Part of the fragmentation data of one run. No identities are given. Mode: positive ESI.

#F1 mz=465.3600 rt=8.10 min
++++, above 70% of base peak: 463.338 465.357. +++, 30-70%: 193.127 209.118 407.324 423.323 463.234 463.258. ++, 10-30%: 91.057 93.069 127.147 131.081 137.100 149.103 159.123 177.114 189.079 191.104 227.179 267.207 271.215 341.250 367.331 371.273 399.344 407.213 424.317 425.338 427.336 428.261 428.340 428.385 445.216 447.357 450.406 451.290.

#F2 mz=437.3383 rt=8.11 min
++++, above 70% of base peak: 437.342. +++, 30-70%: 95.084 420.367. ++, 10-30%: 161.118 167.099 173.134 174.127 175.146 176.116 191.176 197.087 199.105 227.107 228.126 235.162 249.151 284.259 295.186 369.328 395.126 395.344 407.280 421.384 435.266 435.331 435.452. +, below 10%: 213.148 238.022 243.153 337.220 394.782 419.327 435.310.

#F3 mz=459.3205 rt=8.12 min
++++, above 70% of base peak: 439.361 457.357. +++, 30-70%: 301.188 439.333 457.315. ++, 10-30%: 123.110 131.087 176.153 201.162 205.159 212.110 241.200 243.186 245.150 249.183 282.211 286.228 301.220 303.230 344.262 354.309 398.305 401.351 411.357 412.262 427.373 439.264 440.314 440.366 441.279 456.327 456.430 457.278. +, below 10%: 291.217 403.335 441.354.

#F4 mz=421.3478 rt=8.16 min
++++, above 70% of base peak: 421.346. ++, 10-30%: 105.067 111.083 123.119 133.088 138.102 148.123 161.134 177.131 177.171 180.982 195.103 198.983 199.006 203.181 213.143 223.146 229.170 229.199 237.105 243.180 257.234 281.220 333.304 359.317 363.318 367.177 367.202 380.307 383.333 391.248 401.311 401.341 405.223 405.364 419.313.

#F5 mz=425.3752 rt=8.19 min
++++, above 70% of base peak: 425.372. ++, 10-30%: 95.087 97.068 109.095 135.115 143.065 161.127 178.157 180.988 185.126 189.152 191.167 205.196 215.179 217.192 219.183 231.207 233.187 245.211 271.239 407.351 408.369 423.328 423.364. +, below 10%: 133.099 163.124 173.134 177.156 207.171 215.118 255.196 260.215 273.198 293.119 301.247 409.344.

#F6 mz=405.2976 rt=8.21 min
++++, above 70% of base peak: 405.298. ++, 10-30%: 100.084 163.076 163.151 187.148 259.234 331.303 345.315 389.343 400.708 403.326. +, below 10%: 171.066 203.178 245.193 337.086 403.251.

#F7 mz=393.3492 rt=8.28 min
++++, above 70% of base peak: 393.347. +++, 30-70%: 157.102. ++, 10-30%: 83.072 131.089 178.164 183.113 197.121 199.147 201.170 253.191 285.245 295.192 309.246 337.113 375.256 391.235. +, below 10%: 95.068 313.221.

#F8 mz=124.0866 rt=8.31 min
++++, above 70% of base peak: 124.088. ++, 10-30%: 107.060.

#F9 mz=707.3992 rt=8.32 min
++++, above 70% of base peak: 707.394. ++, 10-30%: 115.075 117.091 175.135 233.173 234.175 291.215 365.082 365.132 483.362 651.323 705.426. +, below 10%: 99.077 101.092 116.087 157.118 167.068 173.129 176.120 191.132 211.133 224.165 242.181 251.181 323.252 337.098 349.252 449.214 464.324 505.284 521.217 540.280 541.385 652.342 689.506 703.511.

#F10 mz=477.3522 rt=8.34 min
++++, above 70% of base peak: 477.354. +, below 10%: 107.089 125.122 127.112 175.111 213.154 231.217 235.161 243.027 262.217 279.787 293.351 320.159 337.097 343.855 434.382 437.338 438.431 441.247 473.289 475.253 475.341 475.391 475.514.

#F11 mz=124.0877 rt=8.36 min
++++, above 70% of base peak: 124.086. ++, 10-30%: 123.096.

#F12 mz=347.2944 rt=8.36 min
++++, above 70% of base peak: 347.293. ++, 10-30%: 227.181 333.267. +, below 10%: 261.167.

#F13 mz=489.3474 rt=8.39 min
++++, above 70% of base peak: 489.353. +++, 30-70%: 233.114 487.348. ++, 10-30%: 178.087 203.100 221.158 234.118 427.262 443.342 445.327 469.400 470.408 473.296 487.309 487.389. +, below 10%: 141.162 429.336.

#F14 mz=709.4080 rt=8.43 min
++++, above 70% of base peak: 709.412. +++, 30-70%: 707.396. ++, 10-30%: 365.134. +, below 10%: 101.072 117.081 169.150 201.077 209.098 226.043 227.124 233.176 275.338 337.103 366.102 366.138 417.251 449.224 453.218 459.153 475.216 505.224 533.279 551.267 577.245 577.277 579.276 605.298 633.433 634.329 651.276 651.327 653.295 653.350 654.350 693.477 706.459.

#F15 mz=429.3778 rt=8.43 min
++++, above 70% of base peak: 427.354 429.374. +++, 30-70%: 173.135 411.364 427.321. ++, 10-30%: 85.072 125.133 151.114 191.121 218.153 223.173 227.167 229.155 231.177 257.125 283.215 285.242 287.151 311.267 319.273 391.380 409.350 412.364 427.284. +, below 10%: 171.116 174.130 191.140 215.136 281.268 283.722 353.338 413.225 427.786.

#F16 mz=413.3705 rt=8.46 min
++++, above 70% of base peak: 395.372 413.366. +++, 30-70%: 159.116 177.125 213.178 231.170 297.256 411.371. ++, 10-30%: 93.062 98.050 101.073 125.129 133.097 134.104 135.112 147.097 147.119 149.124 165.125 171.121 173.130 177.148 187.108 189.013 191.146 197.138 214.174 221.234 275.261 291.097 353.319 377.308 394.355 395.334 397.316 397.344.

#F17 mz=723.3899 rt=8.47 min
++++, above 70% of base peak: 723.389. ++, 10-30%: 667.325. +, below 10%: 140.149 199.110 221.074 245.222 325.151 341.204 389.124 391.129 409.139 422.165 422.231 425.063 425.198 443.080 443.333 447.209 466.205 481.128 499.139 521.266 522.288 523.299 537.195 555.216 594.253 605.346 611.263 612.271 622.331 667.265 668.331 669.330 721.397 721.502.

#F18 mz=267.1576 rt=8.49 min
++++, above 70% of base peak: 267.155. +, below 10%: 111.082 123.079 137.135 185.107 226.836 227.183 249.137.

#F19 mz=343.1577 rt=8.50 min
++++, above 70% of base peak: 163.075. ++, 10-30%: 105.010 105.034 121.095 164.086 165.078 341.175. +, below 10%: 106.042 163.035 164.058 239.174 341.253 341.281 341.356 343.156.

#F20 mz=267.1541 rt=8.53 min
++++, above 70% of base peak: 101.063 165.116 249.141.

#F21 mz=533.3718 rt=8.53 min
++++, above 70% of base peak: 533.372. ++, 10-30%: 531.356 531.392. +, below 10%: 97.105 107.049 115.078 183.219 221.096 223.089 233.954 242.869 243.155 250.138 277.211 332.195 337.113 338.020 365.116 369.076 466.362 479.382 496.298 512.279 530.365 531.279.

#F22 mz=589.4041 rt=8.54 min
++++, above 70% of base peak: 589.397. ++, 10-30%: 333.170. +, below 10%: 158.959 165.125 229.137 229.166 251.103 263.236 269.228 274.174 274.967 277.187 279.219 297.259 310.299 310.331 331.152 333.131 335.164 335.234 351.264 352.184 392.269 399.320 400.383 405.319 407.199 409.349 487.336 550.376 572.324 580.137 586.462 587.277 587.359 587.399.

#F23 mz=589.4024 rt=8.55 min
++++, above 70% of base peak: 589.407. +++, 30-70%: 587.407. ++, 10-30%: 98.990 158.888 165.118 169.084 175.957 185.098 203.151 389.309 428.366 431.318 452.761 552.450 587.476. +, below 10%: 167.075 200.119 246.055 259.083 277.150 303.145 319.120 331.125 333.152 367.213 393.265 403.222 425.342 429.359 483.302 551.461 569.442 573.312 573.415 586.278 586.407.

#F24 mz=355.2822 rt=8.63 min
++++, above 70% of base peak: 223.050 353.285. +++, 30-70%: 353.186. ++, 10-30%: 171.085.

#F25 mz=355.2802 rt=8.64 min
++++, above 70% of base peak: 355.281. ++, 10-30%: 183.099 273.160 353.295 353.321. +, below 10%: 183.123.

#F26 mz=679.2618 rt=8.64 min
++++, above 70% of base peak: 365.135. +++, 30-70%: 337.105. ++, 10-30%: 366.145 677.455. +, below 10%: 117.099 175.106 181.083 195.138 196.120 249.138 255.095 256.247 264.230 293.202 317.035 320.181 327.204 335.166 337.028 338.106 349.177 365.069 367.137 385.376 404.204 413.381 434.152 439.184 483.439 495.200 495.280 617.375 663.447 676.395 676.483 677.528.

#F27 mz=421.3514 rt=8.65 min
++++, above 70% of base peak: 421.348. +++, 30-70%: 217.158. ++, 10-30%: 173.130 174.139 191.182 231.174 325.244. +, below 10%: 99.079 111.077 119.075 121.104 137.128 162.117 175.119 175.127 177.145 180.983 181.998 198.976 199.156 215.169 217.196 218.156 244.187 255.198 265.189 275.190 280.123 282.230 301.236 349.169 351.265 378.284 398.266 403.390 419.328.

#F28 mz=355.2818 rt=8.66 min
++++, above 70% of base peak: 355.285. ++, 10-30%: 142.077 269.229 295.312 330.409 353.273. +, below 10%: 95.085 188.120 222.058 283.217 307.176 338.349 353.050 353.103.

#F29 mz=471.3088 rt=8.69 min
++++, above 70% of base peak: 471.309. +, below 10%: 97.101 130.151 137.137 143.063 159.126 175.027 178.127 180.980 187.090 191.143 191.168 195.136 201.101 212.991 215.121 236.123 243.181 269.152 296.073 296.309 312.318 395.344 411.174 419.336 428.367 432.405 436.454 437.370 441.371 453.342 453.492 465.513 467.265 469.352 469.390.

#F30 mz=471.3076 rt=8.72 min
++++, above 70% of base peak: 471.306. ++, 10-30%: 98.106 115.080 125.096 125.136 161.141 180.110 189.171 193.088 197.146 215.111 233.123 261.078 261.101 351.264 403.360 429.323 430.361 435.352 436.367 453.352 454.496 457.292. +, below 10%: 183.067 303.289 469.370.

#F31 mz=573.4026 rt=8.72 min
++++, above 70% of base peak: 317.169. ++, 10-30%: 119.083 161.097 169.089 169.146 174.147 183.139 189.100 225.127 261.117 279.237 291.157 316.177 318.154 318.171 319.140 319.186 335.184 337.093 337.113 365.059 365.154 411.349 528.338 553.409 558.423 570.380 571.394. +, below 10%: 261.077 261.191 279.775 317.120 319.233 393.211 394.361 535.451.

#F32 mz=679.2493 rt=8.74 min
++++, above 70% of base peak: 365.138. +++, 30-70%: 337.100 366.146. ++, 10-30%: 677.498. +, below 10%: 81.073 127.090 139.072 163.108 177.109 191.109 228.085 271.102 283.168 299.194 329.190 338.097 339.106 344.240 365.017 368.134 383.080 383.143 393.176 495.257 526.282 551.340 561.324 607.285 607.385 641.489 663.430 663.467 664.461 665.452 675.430 677.419.

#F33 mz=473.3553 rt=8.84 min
++++, above 70% of base peak: 473.359. ++, 10-30%: 172.083 203.140 253.203 429.368 430.372. +, below 10%: 99.043 175.065 177.127 191.093 195.131 199.145 201.122 233.073 233.104 239.100 257.196 270.866 272.185 281.210 337.102 351.352 353.152 355.280 358.311 393.355 394.355 411.287 412.355 413.366 415.370 430.266 430.440 431.353 431.384 471.358.

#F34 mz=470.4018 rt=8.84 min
++++, above 70% of base peak: 429.378. +++, 30-70%: 430.370. ++, 10-30%: 93.069 95.060 99.033 115.074 135.124 150.134 176.077 176.094 177.102 177.135 185.123 195.134 197.146 201.150 203.188 215.148 217.161 221.150 229.170 229.197 233.219 239.974 241.183 253.200 261.251 271.216 272.228 315.278 343.207 357.317 371.309 411.347 413.165 447.392.

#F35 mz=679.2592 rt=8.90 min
++++, above 70% of base peak: 365.133. +++, 30-70%: 337.102. ++, 10-30%: 366.139. +, below 10%: 196.109 199.182 237.061 249.101 253.188 335.927 336.990 337.040 338.043 338.097 341.200 379.252 419.208 421.332 439.174 445.095 591.552 637.449 644.556 663.445 663.497 665.455 676.462 677.412 677.472.

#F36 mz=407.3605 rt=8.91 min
++++, above 70% of base peak: 159.112 269.225. +++, 30-70%: 109.105 111.119 131.086 147.111 149.130 161.101 175.147 187.106 187.146 191.165 203.170 204.190 217.156 217.189 231.125 297.262 338.108 339.118 405.212 405.322. ++, 10-30%: 95.078 123.117 167.086 173.127 175.106 188.127 201.168 237.162 255.201 337.108 405.358 405.683.

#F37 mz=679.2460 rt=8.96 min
++++, above 70% of base peak: 365.135. +++, 30-70%: 337.101 366.136. +, below 10%: 81.059 141.079 167.070 179.141 195.127 199.174 203.112 225.184 226.134 258.128 300.221 307.199 321.172 338.034 338.109 339.262 366.090 367.142 378.334 393.220 405.340 411.363 421.344 477.270 522.412 636.402 641.640 662.872 664.528 675.467 676.483 677.429 677.462.

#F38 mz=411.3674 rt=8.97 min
++++, above 70% of base peak: 135.116 145.108 211.107 306.322 337.296 409.325. +++, 30-70%: 79.057 107.051 107.088 157.099 173.137 179.181 191.165 197.136 215.176 220.891 237.125 249.152 269.232 275.269 285.222 351.262. ++, 10-30%: 164.136 255.718.

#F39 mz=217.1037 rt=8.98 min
++++, above 70% of base peak: 217.104. ++, 10-30%: 113.087.

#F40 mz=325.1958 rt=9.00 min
++++, above 70% of base peak: 325.199. ++, 10-30%: 204.864 323.184. +, below 10%: 158.959 211.066 214.049 250.186 255.213 269.095 284.821 292.219 307.244 323.257.

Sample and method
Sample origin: Homo sapiens
Instrument: maXis
Material: skin swab
Method: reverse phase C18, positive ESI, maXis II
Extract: 80% methanol
Treatment: decomposition of donor body outdoors
Clinical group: deceased
Title: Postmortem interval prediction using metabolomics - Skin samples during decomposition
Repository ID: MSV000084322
